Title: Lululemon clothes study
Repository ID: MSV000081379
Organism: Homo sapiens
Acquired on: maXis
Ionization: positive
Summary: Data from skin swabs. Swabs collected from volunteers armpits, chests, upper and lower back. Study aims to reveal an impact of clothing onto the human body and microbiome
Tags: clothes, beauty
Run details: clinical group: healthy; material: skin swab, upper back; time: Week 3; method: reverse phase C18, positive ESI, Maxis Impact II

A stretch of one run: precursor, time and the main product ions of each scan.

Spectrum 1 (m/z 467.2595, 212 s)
208.0792 : 31
225.0683 : 32
227.1195 : 40
265.1022 : 51
265.1389 : 28
267.1459 : 30
267.1760 : 28
293.1115 : 28
295.1813 : 29
301.1751 : 28
315.1428 : 28
331.1303 : 31
353.2343 : 31
407.1773 : 28
447.2289 : 28
449.2393 : 29
465.2443 : 87
467.2615 : 100

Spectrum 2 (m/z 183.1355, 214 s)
83.0786 : 38
85.0285 : 49
85.0523 : 35
95.0841 : 38
99.0194 : 33
100.0745 : 33
107.0470 : 26
107.0841 : 26
123.0813 : 52
124.0850 : 28
139.0406 : 33
141.9581 : 27
156.1409 : 35
157.8149 : 31
165.0945 : 31
167.1080 : 40
170.0647 : 36
183.1367 : 100

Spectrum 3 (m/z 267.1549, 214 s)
87.0418 : 15
109.1007 : 10
121.0667 : 10
121.0996 : 12
143.1160 : 12
151.0639 : 16
169.0845 : 10
173.0959 : 11
183.1011 : 14
187.1055 : 12
189.1021 : 12
191.1063 : 12
220.0978 : 15
222.1025 : 11
231.2196 : 12
251.1671 : 11
265.0969 : 11
267.1562 : 100

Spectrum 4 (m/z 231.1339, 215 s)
85.0671 : 17
86.0950 : 25
95.0803 : 21
106.0500 : 19
117.0491 : 19
129.8880 : 23
135.0796 : 34
141.0036 : 21
157.0888 : 23
175.0929 : 17
185.1359 : 18
199.0951 : 14
200.0826 : 25
201.0923 : 27
203.0939 : 15
212.0886 : 18
213.1572 : 16
231.1343 : 100

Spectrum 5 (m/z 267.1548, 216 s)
89.0600 : 10
95.0880 : 13
119.0831 : 11
121.1040 : 13
135.0994 : 12
151.1349 : 10
181.1205 : 14
184.0725 : 11
187.1492 : 9
191.1451 : 11
203.1506 : 13
209.1148 : 9
220.1363 : 11
231.1392 : 14
233.2195 : 12
236.0749 : 14
251.1698 : 11
267.1575 : 100

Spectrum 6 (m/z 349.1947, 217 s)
91.0556 : 12
107.0408 : 10
107.0862 : 22
109.1007 : 11
147.1199 : 9
153.0900 : 10
165.0920 : 10
185.1494 : 9
189.1104 : 15
190.1442 : 10
195.0999 : 10
242.1257 : 11
249.1199 : 9
255.1628 : 10
313.1647 : 20
314.1748 : 11
331.1015 : 12
349.1964 : 100

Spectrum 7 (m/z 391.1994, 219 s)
143.1017 : 35
153.0900 : 41
174.0956 : 40
189.1157 : 55
203.0912 : 88
217.0740 : 38
227.1238 : 100
228.1291 : 37
229.1017 : 58
245.1383 : 81
248.0895 : 39
252.1244 : 35
269.8848 : 38
277.0673 : 36
373.1424 : 60
373.1872 : 68
375.1995 : 37
389.2563 : 43

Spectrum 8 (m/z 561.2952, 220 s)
159.1009 : 10
181.0830 : 12
190.0948 : 12
214.1178 : 10
223.0592 : 10
249.1127 : 18
259.0650 : 11
273.1943 : 13
291.1578 : 14
299.1465 : 12
337.1032 : 26
337.2004 : 15
349.1900 : 12
384.1983 : 10
386.2073 : 10
395.2137 : 12
559.1167 : 15
561.2982 : 100

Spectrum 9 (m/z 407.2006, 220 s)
123.1153 : 10
134.0954 : 9
167.0697 : 10
203.0853 : 24
210.0950 : 12
215.1243 : 13
233.1107 : 22
234.1206 : 10
235.0875 : 14
245.1356 : 14
249.1031 : 15
251.1230 : 29
252.1275 : 20
271.1360 : 9
345.1110 : 10
373.1867 : 10
391.1870 : 13
407.2024 : 100

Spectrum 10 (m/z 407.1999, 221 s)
84.0837 : 18
115.0712 : 16
125.0989 : 19
168.1797 : 17
189.1134 : 18
211.1069 : 16
213.0732 : 18
223.1518 : 15
247.1408 : 15
251.1242 : 70
255.0996 : 15
283.0901 : 15
293.1399 : 33
365.2072 : 18
389.1933 : 19
390.1984 : 17
397.7283 : 16
407.2023 : 100

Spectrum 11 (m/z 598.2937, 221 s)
184.0728 : 100
213.1238 : 12
233.0831 : 9
240.1500 : 10
267.1635 : 10
283.1775 : 24
284.1869 : 11
295.1580 : 12
324.1846 : 10
341.1349 : 9
345.1432 : 22
354.2013 : 11
369.2206 : 10
505.2860 : 11
581.3632 : 12
583.3395 : 21
592.2318 : 10
598.2994 : 36

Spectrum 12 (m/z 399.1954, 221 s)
83.0479 : 48
137.1336 : 62
153.0909 : 63
163.0541 : 54
175.1591 : 49
176.0907 : 65
204.0887 : 63
214.0861 : 49
243.1311 : 49
255.1219 : 49
259.1840 : 54
260.2045 : 63
298.1730 : 51
307.1914 : 67
347.0825 : 60
381.1518 : 49
381.2287 : 100
383.1491 : 49

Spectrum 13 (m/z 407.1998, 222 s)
97.1008 : 41
118.0532 : 71
171.0299 : 40
179.1028 : 41
182.1298 : 44
189.1134 : 48
207.1012 : 59
218.0319 : 39
221.0505 : 45
221.0771 : 40
221.1541 : 49
245.1131 : 41
251.1278 : 100
293.1410 : 60
359.2413 : 40
375.2126 : 40
391.1778 : 41
405.1914 : 99

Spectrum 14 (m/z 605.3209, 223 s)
206.1222 : 19
235.1642 : 15
264.1350 : 17
302.1580 : 23
305.1551 : 17
307.1703 : 36
335.1839 : 19
338.1986 : 17
340.1488 : 16
361.1668 : 18
373.1583 : 16
373.6624 : 16
381.2379 : 18
473.2461 : 21
511.8652 : 17
558.5384 : 16
603.1973 : 20
605.3278 : 100

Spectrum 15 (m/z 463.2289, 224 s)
85.0653 : 55
107.0863 : 60
143.1063 : 79
144.0995 : 56
171.1002 : 71
180.1465 : 55
223.0923 : 53
245.1381 : 82
251.1369 : 69
295.0724 : 81
298.1007 : 55
305.1598 : 95
307.1460 : 56
350.1761 : 100
352.1653 : 55
381.1757 : 60
429.2137 : 55
445.2378 : 71

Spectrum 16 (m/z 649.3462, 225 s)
120.0816 : 51
183.1472 : 100
215.1304 : 44
233.1613 : 90
245.1318 : 44
253.1123 : 44
329.1372 : 52
335.1812 : 100
337.1044 : 70
347.6615 : 56
352.2213 : 43
358.2057 : 73
361.1122 : 43
453.9324 : 51
461.2767 : 48
469.2579 : 45
477.2263 : 45
647.3798 : 53

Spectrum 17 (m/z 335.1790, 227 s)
89.0824 : 15
94.0770 : 16
110.0345 : 19
111.0814 : 17
115.0731 : 17
151.0442 : 17
154.1314 : 18
169.1025 : 16
183.1278 : 18
207.1351 : 18
219.0323 : 18
237.1099 : 24
265.2101 : 18
281.1259 : 16
291.1575 : 16
317.1266 : 16
317.1549 : 16
335.1817 : 100

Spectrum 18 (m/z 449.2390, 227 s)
125.1008 : 27
127.0731 : 17
139.0787 : 17
171.0980 : 24
189.1072 : 20
209.0742 : 33
227.1289 : 37
233.0763 : 25
245.1363 : 100
259.1064 : 17
313.0719 : 18
413.2181 : 19
417.2512 : 20
429.2120 : 25
431.2225 : 29
432.2421 : 28
437.1597 : 19
447.2362 : 29

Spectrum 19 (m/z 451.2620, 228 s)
157.1550 : 18
167.0654 : 22
189.1102 : 17
195.1357 : 16
225.1069 : 20
228.1380 : 16
231.1165 : 21
245.1157 : 16
335.1691 : 24
344.2418 : 20
361.1454 : 16
367.1383 : 17
413.2135 : 24
431.2289 : 41
435.2008 : 19
435.2356 : 18
449.2427 : 22
451.2637 : 100

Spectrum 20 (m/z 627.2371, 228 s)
97.0280 : 16
121.0491 : 18
150.0741 : 16
167.0731 : 30
177.0562 : 16
181.0881 : 17
191.0665 : 28
209.0786 : 100
215.0745 : 17
309.0923 : 17
317.1479 : 22
319.1620 : 20
349.1736 : 18
351.2162 : 19
417.1563 : 19
567.6245 : 16
625.3029 : 19
625.3577 : 19

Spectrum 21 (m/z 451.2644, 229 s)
125.0964 : 25
131.0891 : 22
147.0692 : 25
167.1248 : 22
183.1016 : 34
203.1336 : 23
213.1094 : 23
229.1409 : 22
243.0624 : 23
251.1181 : 44
279.1363 : 23
281.1409 : 21
335.1848 : 46
433.2480 : 29
435.2548 : 22
449.1952 : 29
449.2511 : 63
451.2655 : 100

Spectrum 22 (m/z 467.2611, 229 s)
109.1071 : 21
127.0844 : 28
151.1129 : 21
177.1703 : 21
193.1188 : 32
209.1493 : 28
212.1379 : 21
239.1630 : 22
242.1908 : 21
251.1211 : 30
294.1456 : 26
351.1676 : 26
352.1760 : 27
393.1837 : 21
407.2507 : 23
447.2495 : 33
447.2863 : 21
465.2526 : 100

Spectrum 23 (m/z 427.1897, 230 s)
123.1177 : 9
127.0712 : 8
127.1093 : 10
132.1060 : 7
135.0821 : 9
179.1189 : 8
201.1576 : 7
211.0954 : 9
239.0930 : 12
267.1256 : 11
267.1628 : 10
339.2249 : 8
385.1872 : 7
389.1331 : 8
425.1825 : 12
425.2107 : 14
425.2516 : 9
427.1949 : 100

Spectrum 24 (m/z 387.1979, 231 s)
125.0588 : 31
139.1066 : 26
167.0684 : 30
171.0977 : 25
179.0709 : 27
189.1077 : 48
213.1168 : 29
228.1355 : 28
247.0700 : 27
260.0729 : 28
291.1121 : 27
325.1564 : 25
354.1227 : 26
357.0593 : 28
357.1308 : 38
369.2257 : 25
385.1615 : 41
387.1992 : 100

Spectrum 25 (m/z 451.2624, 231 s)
95.0873 : 13
111.0742 : 14
123.0956 : 14
200.0998 : 14
214.1181 : 12
225.7744 : 13
231.1238 : 17
247.0939 : 15
275.1591 : 14
310.2567 : 14
311.1799 : 13
336.1947 : 14
385.2199 : 13
431.2253 : 22
432.2381 : 13
449.2142 : 28
449.2546 : 62
451.2685 : 100

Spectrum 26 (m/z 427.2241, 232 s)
105.0682 : 11
143.1095 : 14
157.1006 : 11
160.1026 : 11
205.1001 : 11
209.0739 : 17
223.0968 : 16
225.1100 : 100
226.1124 : 19
236.0387 : 10
245.1451 : 11
254.1909 : 11
267.1247 : 13
287.0815 : 10
289.1842 : 13
329.0652 : 10
382.1704 : 16
425.2215 : 21

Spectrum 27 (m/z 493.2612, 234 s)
121.1023 : 52
149.0939 : 57
167.1094 : 52
173.0934 : 51
203.0883 : 65
213.1125 : 76
227.1387 : 51
238.0988 : 51
245.1400 : 78
304.1446 : 56
305.1569 : 64
307.1457 : 90
315.2361 : 52
345.1186 : 51
427.2820 : 84
475.2586 : 100
477.3376 : 52
491.2556 : 100

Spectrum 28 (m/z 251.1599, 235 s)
115.0713 : 11
133.1013 : 19
151.1181 : 18
153.0558 : 8
154.1294 : 10
159.0761 : 11
161.1374 : 11
169.0926 : 8
169.1237 : 8
178.0730 : 13
187.1359 : 12
193.1386 : 10
199.1488 : 12
209.0490 : 10
209.1243 : 12
233.1531 : 11
235.1674 : 11
251.1610 : 100

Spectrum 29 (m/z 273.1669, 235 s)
93.0621 : 13
123.0780 : 13
125.0722 : 13
125.0971 : 21
133.0507 : 15
151.0520 : 15
153.0878 : 12
165.0923 : 14
171.1003 : 13
174.0697 : 15
189.1135 : 15
190.1089 : 13
199.1264 : 14
210.1503 : 13
217.1416 : 22
227.2263 : 14
242.0673 : 14
273.1665 : 100

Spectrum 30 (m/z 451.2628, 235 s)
165.1153 : 10
183.1042 : 12
227.1305 : 13
237.1475 : 16
251.1601 : 10
253.0143 : 12
263.1135 : 11
275.1438 : 12
275.1666 : 17
307.2474 : 11
333.2036 : 11
335.1805 : 17
415.2410 : 14
417.2322 : 18
449.1664 : 14
449.2116 : 19
449.2545 : 25
451.2669 : 100

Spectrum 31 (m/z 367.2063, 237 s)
117.1441 : 65
125.0632 : 42
135.1181 : 42
147.1177 : 39
165.0912 : 48
178.0544 : 45
185.1145 : 54
190.0567 : 62
209.1151 : 75
211.1272 : 49
211.1503 : 43
277.1241 : 51
307.1181 : 41
309.0581 : 46
349.2096 : 48
350.1862 : 41
365.2013 : 100
365.2255 : 41

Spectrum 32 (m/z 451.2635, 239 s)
145.1220 : 14
163.1150 : 21
165.0870 : 20
183.1039 : 13
191.1067 : 11
205.1197 : 11
217.0742 : 12
228.1293 : 23
229.1230 : 12
261.1132 : 12
335.1812 : 22
344.2222 : 14
393.2227 : 15
413.2628 : 18
431.2632 : 13
449.2114 : 18
449.2520 : 26
451.2652 : 100

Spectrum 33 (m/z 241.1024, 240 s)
97.0649 : 18
99.0403 : 16
105.0354 : 11
106.0235 : 22
106.0378 : 15
123.0801 : 19
125.1010 : 13
159.0835 : 15
163.0743 : 22
164.0847 : 31
191.1453 : 13
216.0924 : 15
219.1152 : 16
223.1338 : 8
228.8126 : 9
233.0494 : 12
241.1035 : 100

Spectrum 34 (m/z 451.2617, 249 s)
137.0613 : 16
145.0981 : 12
175.0801 : 10
200.1139 : 11
215.0867 : 11
217.1289 : 13
225.0718 : 11
226.0678 : 10
233.0770 : 10
251.1258 : 22
292.1447 : 11
305.2156 : 10
306.1278 : 11
415.1966 : 10
433.2624 : 25
439.6628 : 13
449.2520 : 38
451.2669 : 100

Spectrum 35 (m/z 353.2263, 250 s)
93.0697 : 84
93.9556 : 52
109.0655 : 100
126.0965 : 48
135.1192 : 53
137.0520 : 55
167.1070 : 53
179.1109 : 62
192.0993 : 55
257.1586 : 78
289.2145 : 52
299.1987 : 52
309.0652 : 60
335.2497 : 55
337.2070 : 52
338.1731 : 52
346.7191 : 71
351.2126 : 78

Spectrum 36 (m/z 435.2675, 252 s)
88.0724 : 10
167.0683 : 10
167.1043 : 14
175.1089 : 9
216.1275 : 10
227.1288 : 15
231.1411 : 11
248.1247 : 11
250.1332 : 9
303.0966 : 9
307.1946 : 9
319.1483 : 9
389.2048 : 9
401.2227 : 9
418.2737 : 9
425.2016 : 14
433.2126 : 9
435.2686 : 100

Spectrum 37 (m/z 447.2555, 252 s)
99.0354 : 49
161.1397 : 55
195.1417 : 51
196.1417 : 48
227.1241 : 100
237.1840 : 48
245.1326 : 67
251.0948 : 48
263.1165 : 49
280.1289 : 48
283.2172 : 51
307.1423 : 51
337.1737 : 54
339.6870 : 49
386.1020 : 66
387.1954 : 79
429.2231 : 78
431.2637 : 78

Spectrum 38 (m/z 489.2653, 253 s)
111.0459 : 41
143.1042 : 41
179.0973 : 40
181.1312 : 45
183.1146 : 42
213.1050 : 58
227.1259 : 83
245.1352 : 100
261.1061 : 59
277.1702 : 42
283.1535 : 66
331.2031 : 45
435.2317 : 76
451.2332 : 51
453.2421 : 58
471.2545 : 74
472.2592 : 44
487.2659 : 54

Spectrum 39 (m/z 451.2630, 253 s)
95.0861 : 15
148.1192 : 15
161.0537 : 14
165.0618 : 16
209.1131 : 14
265.1424 : 17
276.1698 : 15
284.1596 : 14
293.1663 : 20
332.6835 : 17
334.1817 : 23
349.2075 : 16
392.2146 : 17
399.2128 : 15
417.2600 : 13
436.1990 : 13
449.2474 : 57
451.2635 : 100

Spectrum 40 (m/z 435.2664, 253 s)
107.0841 : 20
149.0344 : 12
181.0508 : 14
185.1139 : 13
223.0916 : 13
233.1101 : 13
245.1347 : 13
267.1610 : 13
284.6903 : 13
294.1799 : 17
308.1936 : 12
325.0382 : 13
351.2312 : 12
417.2377 : 18
419.2101 : 12
433.2241 : 20
433.2536 : 12
435.2711 : 100

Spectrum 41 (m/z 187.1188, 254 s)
107.0492 : 10
123.0713 : 12
125.0984 : 22
143.1020 : 15
159.0874 : 15
166.0917 : 18
169.1547 : 16
171.1341 : 15
183.1202 : 12
187.1201 : 100

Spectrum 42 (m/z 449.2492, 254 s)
97.1028 : 22
175.0774 : 22
193.1191 : 21
208.0567 : 21
211.0374 : 20
216.1335 : 22
249.1140 : 40
252.1374 : 21
275.1584 : 20
291.1505 : 29
323.1886 : 24
388.2025 : 21
391.2179 : 22
429.2686 : 27
431.2494 : 20
442.2597 : 26
447.2387 : 28
449.2471 : 100

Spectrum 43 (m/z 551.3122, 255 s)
131.0483 : 23
161.0968 : 25
184.0706 : 28
185.0847 : 26
192.9973 : 24
222.1593 : 26
267.1628 : 41
309.1211 : 26
350.2060 : 42
352.2251 : 23
405.2380 : 23
419.2561 : 25
435.2255 : 31
493.3070 : 23
533.6931 : 26
549.2635 : 37
549.3043 : 48
551.3140 : 100

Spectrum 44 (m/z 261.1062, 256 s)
107.0904 : 8
113.0591 : 11
153.0852 : 3
171.0819 : 13
171.1002 : 14
185.1252 : 9
199.1346 : 11
201.1603 : 9
209.1496 : 12
217.1212 : 10
219.1360 : 10
227.1288 : 9
227.1649 : 8
234.1848 : 15
244.1070 : 7
245.1318 : 8
245.1910 : 9
261.1096 : 100

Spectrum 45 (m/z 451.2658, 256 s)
125.0957 : 6
171.0996 : 6
189.1108 : 16
218.1482 : 4
227.1265 : 45
228.1249 : 5
239.1246 : 28
245.1378 : 100
246.1425 : 11
247.1446 : 6
267.1145 : 5
351.2128 : 5
397.2227 : 14
415.2343 : 53
416.2332 : 11
433.2452 : 5
449.2559 : 13
451.2637 : 9

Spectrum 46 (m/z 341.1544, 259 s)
105.0692 : 13
163.0897 : 18
167.1090 : 20
172.0759 : 19
200.1026 : 16
209.1209 : 15
217.1771 : 16
222.1178 : 14
236.1089 : 16
240.2241 : 14
251.1834 : 14
259.1729 : 13
277.1718 : 15
305.1701 : 14
307.1879 : 23
324.1417 : 15
325.2325 : 14
341.1569 : 100

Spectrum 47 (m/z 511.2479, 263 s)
111.0814 : 9
113.0949 : 10
133.0939 : 11
143.1040 : 14
162.1014 : 21
175.1112 : 11
193.0522 : 11
227.1344 : 10
232.0741 : 11
256.2038 : 10
267.1203 : 20
303.1404 : 10
315.1225 : 10
323.2092 : 9
428.1750 : 10
500.7333 : 9
509.2755 : 17
511.2497 : 100

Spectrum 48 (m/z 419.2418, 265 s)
138.0560 : 52
167.0689 : 63
167.1041 : 46
190.1167 : 46
205.0795 : 52
212.1320 : 49
227.1326 : 62
229.1443 : 51
241.1442 : 55
243.1958 : 52
245.1346 : 78
273.0180 : 48
309.1765 : 48
319.1372 : 58
363.2111 : 52
383.2370 : 51
385.2121 : 51
419.2421 : 100

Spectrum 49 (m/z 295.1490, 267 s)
85.0634 : 8
107.0395 : 11
121.1018 : 9
123.0822 : 9
123.1154 : 10
167.1056 : 8
221.0473 : 8
249.0948 : 8
249.1483 : 10
251.1634 : 9
255.1534 : 8
275.1118 : 9
277.2316 : 11
278.2155 : 11
279.2263 : 8
293.1739 : 12
293.2072 : 8
295.1513 : 100

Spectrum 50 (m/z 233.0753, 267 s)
83.0841 : 13
123.1176 : 17
175.1140 : 15
198.9968 : 10
199.1120 : 8
209.1148 : 10
213.9197 : 12
215.0192 : 24
216.0425 : 20
217.1475 : 11
226.1034 : 19
233.0790 : 100

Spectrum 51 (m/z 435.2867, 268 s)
123.0800 : 25
125.0965 : 32
125.1121 : 25
143.0851 : 26
153.1270 : 26
179.0680 : 25
181.1661 : 27
191.0736 : 42
195.1722 : 26
199.1682 : 32
227.1287 : 45
230.1580 : 30
237.2169 : 89
255.2309 : 100
337.2150 : 31
399.2396 : 31
399.7161 : 26
433.2131 : 59

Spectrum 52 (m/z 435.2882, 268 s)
83.0516 : 42
95.0864 : 43
126.1011 : 45
167.1407 : 54
181.0459 : 49
185.1526 : 46
197.0972 : 45
233.0803 : 72
235.0638 : 51
237.2209 : 58
255.2331 : 78
256.2363 : 61
263.1655 : 45
295.1857 : 46
311.0538 : 49
417.2655 : 65
432.7506 : 45
433.2645 : 100

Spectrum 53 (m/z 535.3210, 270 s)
95.0844 : 19
99.0455 : 36
119.0856 : 22
158.0506 : 19
185.1553 : 19
189.0972 : 19
251.2057 : 22
265.1055 : 100
266.1090 : 35
291.1565 : 34
295.1446 : 35
305.1358 : 20
351.2245 : 30
361.2035 : 30
477.2804 : 23
533.2806 : 40
533.3137 : 32
535.3246 : 75

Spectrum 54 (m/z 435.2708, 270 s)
97.1029 : 10
174.0987 : 8
175.1145 : 11
177.0965 : 8
223.1312 : 8
233.0833 : 9
235.0912 : 8
257.1652 : 8
276.1704 : 8
293.0954 : 9
297.1666 : 8
321.2193 : 8
337.2146 : 9
390.2184 : 8
399.2095 : 8
403.2325 : 9
433.2593 : 16
435.2714 : 100

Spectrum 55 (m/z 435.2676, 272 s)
131.0847 : 7
170.9751 : 8
177.1254 : 9
189.1127 : 9
195.0988 : 7
228.1293 : 8
245.1447 : 8
249.1264 : 7
261.0949 : 7
265.1036 : 8
357.2057 : 7
390.6938 : 8
401.2028 : 7
417.2635 : 10
420.1901 : 9
433.2124 : 13
433.2609 : 18
435.2718 : 100

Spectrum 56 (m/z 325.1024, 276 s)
107.0862 : 28
113.0582 : 28
114.0650 : 25
114.0884 : 25
120.1482 : 29
167.1072 : 24
178.1366 : 24
185.0634 : 30
189.0831 : 35
189.1078 : 28
194.0697 : 58
205.1197 : 24
207.0523 : 35
210.0490 : 28
215.0573 : 28
288.1382 : 29
307.1925 : 32
325.1036 : 100

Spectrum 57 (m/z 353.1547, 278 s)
93.0697 : 14
140.1161 : 11
151.1058 : 13
154.1195 : 10
156.0788 : 11
167.1042 : 25
169.0848 : 12
211.1359 : 13
215.1481 : 9
240.2426 : 12
259.0943 : 9
267.1083 : 13
307.1914 : 10
309.9726 : 13
333.2130 : 10
334.0984 : 10
351.2206 : 18
353.1551 : 100

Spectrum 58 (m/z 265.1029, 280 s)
107.0841 : 7
111.0710 : 4
113.0823 : 6
127.0821 : 6
138.0560 : 6
154.0969 : 7
161.1294 : 6
165.0842 : 6
171.0765 : 6
189.1295 : 6
208.0993 : 7
231.1348 : 6
246.0771 : 4
247.1278 : 4
249.1827 : 4
249.2078 : 6
256.1148 : 9
265.1050 : 100

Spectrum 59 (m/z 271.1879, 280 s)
81.0712 : 20
91.0533 : 23
93.0695 : 22
95.0848 : 48
117.0546 : 33
119.0896 : 19
121.1039 : 25
137.1328 : 66
138.1028 : 19
155.1409 : 100
179.1017 : 31
181.0668 : 19
190.0865 : 23
207.1438 : 21
225.1123 : 34
235.1620 : 22
243.1315 : 24
271.1918 : 55

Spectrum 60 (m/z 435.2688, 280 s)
110.0721 : 8
121.0623 : 8
142.1124 : 9
185.1114 : 8
195.0970 : 10
199.1427 : 12
213.1116 : 11
228.1320 : 8
245.1520 : 8
286.0728 : 7
310.1718 : 8
315.1545 : 8
315.1920 : 7
391.2841 : 7
399.2384 : 8
433.2202 : 20
433.2592 : 16
435.2683 : 100
